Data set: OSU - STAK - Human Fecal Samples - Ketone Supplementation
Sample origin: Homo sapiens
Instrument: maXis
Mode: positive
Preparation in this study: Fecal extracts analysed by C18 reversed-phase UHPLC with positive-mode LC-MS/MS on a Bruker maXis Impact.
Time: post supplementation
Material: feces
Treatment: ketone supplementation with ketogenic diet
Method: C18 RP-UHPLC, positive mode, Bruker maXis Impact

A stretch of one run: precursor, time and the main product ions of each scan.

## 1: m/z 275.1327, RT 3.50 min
strong (>30%): 230.0735 232.0714
medium (5-30%): 167.0755 231.0735 180.0829 180.1027 175.1121 118.0640 202.0450 120.0774 179.0920 162.0905

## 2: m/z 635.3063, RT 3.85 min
strong (>30%): 343.1658 344.1706
medium (5-30%): 635.3070 345.1724 511.2281 467.2400 510.2238
weak (<5%): 466.2368 512.2352 469.2628 120.0817 633.3412 166.0870

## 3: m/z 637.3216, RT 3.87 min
strong (>30%): 344.1737 343.1661 637.3235
medium (5-30%): 345.1762 469.2582 512.2388 470.2584
weak (<5%): 513.2456 635.3047 346.1774 468.2514 510.2231 180.1021

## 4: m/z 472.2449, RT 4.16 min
strong (>30%): 180.1020
medium (5-30%): 347.1608 303.1708 181.1057 168.1027 124.0757 168.0651 348.1617
weak (<5%): 304.1746 469.3120

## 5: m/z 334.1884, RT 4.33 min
strong (>30%): 149.0607 105.0341
medium (5-30%): 97.0650 150.0620 123.0773 169.0840 131.0714 205.0889

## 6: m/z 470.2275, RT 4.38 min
strong (>30%): 345.1454
medium (5-30%): 346.1484 468.3110 180.1025 347.1049 347.1552 137.0563 310.1433
weak (<5%): 335.2375 317.1461 166.0875 344.1566 237.1121 412.2223 353.2451 451.2122 164.0715 286.1280 120.0813 284.1261 328.1489 133.1015

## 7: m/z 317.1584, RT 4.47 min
strong (>30%): 149.0596
medium (5-30%): 105.0336 150.0631 227.1213 315.0865 192.1066 229.1328 194.1206 106.0366 111.0449 109.0679

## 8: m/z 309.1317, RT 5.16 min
strong (>30%): 309.1322
medium (5-30%): 148.0758 123.0801 163.0765 285.1476

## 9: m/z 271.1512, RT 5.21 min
strong (>30%): 256.2635 88.0758 106.0856 230.2487 159.0165 119.0866 121.0994 201.0522
medium (5-30%): 135.0432 102.0895 151.0769 109.1032

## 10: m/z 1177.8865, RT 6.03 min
strong (>30%): 357.2796
medium (5-30%): 358.2831 375.2902 785.5936 786.5969
weak (<5%): 339.2690 376.2939 359.2862 767.5823

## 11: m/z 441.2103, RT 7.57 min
strong (>30%): 123.0411 109.1000 237.1487 137.0567 235.1296 123.0795 237.1096 255.1223 209.0801 223.0944 195.0990 163.0764 165.0932 239.0858 137.0970 175.0289 121.0667 179.1077 99.0436 139.0763 196.1066 205.1299

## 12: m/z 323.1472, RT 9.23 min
strong (>30%): 323.1471 284.2895 256.2701 321.1704 60.0433 209.0825
medium (5-30%): 86.0965 193.0858 159.1178 265.1068 113.0574 109.1015 123.0792 121.0608 303.1541 81.0698 179.1069 115.0754 251.0869 163.1098 251.1276 153.0535

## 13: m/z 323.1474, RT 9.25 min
strong (>30%): 323.1467 191.0698 193.0849 284.2969 256.2647 86.0961
medium (5-30%): 123.0799 123.0435 109.1015 209.0716 251.1236 321.1732 321.2003 181.0843 81.0731 137.0969 71.0834 121.0621 265.1063 261.1107 139.0742 60.0433

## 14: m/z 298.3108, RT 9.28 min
strong (>30%): 298.3131
medium (5-30%): 95.0859 111.0447 121.0998 109.1016 123.0793 116.1048 147.1178 139.0744 93.0680 109.0658 97.1018 136.0874 85.0993 107.0867
weak (<5%): 119.0851 112.0510 183.0638 163.1105 83.0857 123.0418 209.0769

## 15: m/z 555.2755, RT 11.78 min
strong (>30%): 123.0413 181.0824 237.1105 197.0783 137.0568 209.0769 223.0943 295.1515 195.0997 255.1210 555.2717
medium (5-30%): 179.0676 193.0850 279.1225 313.1642 235.1304 311.1451 277.1424 553.2739 283.1175 253.1054 293.1379
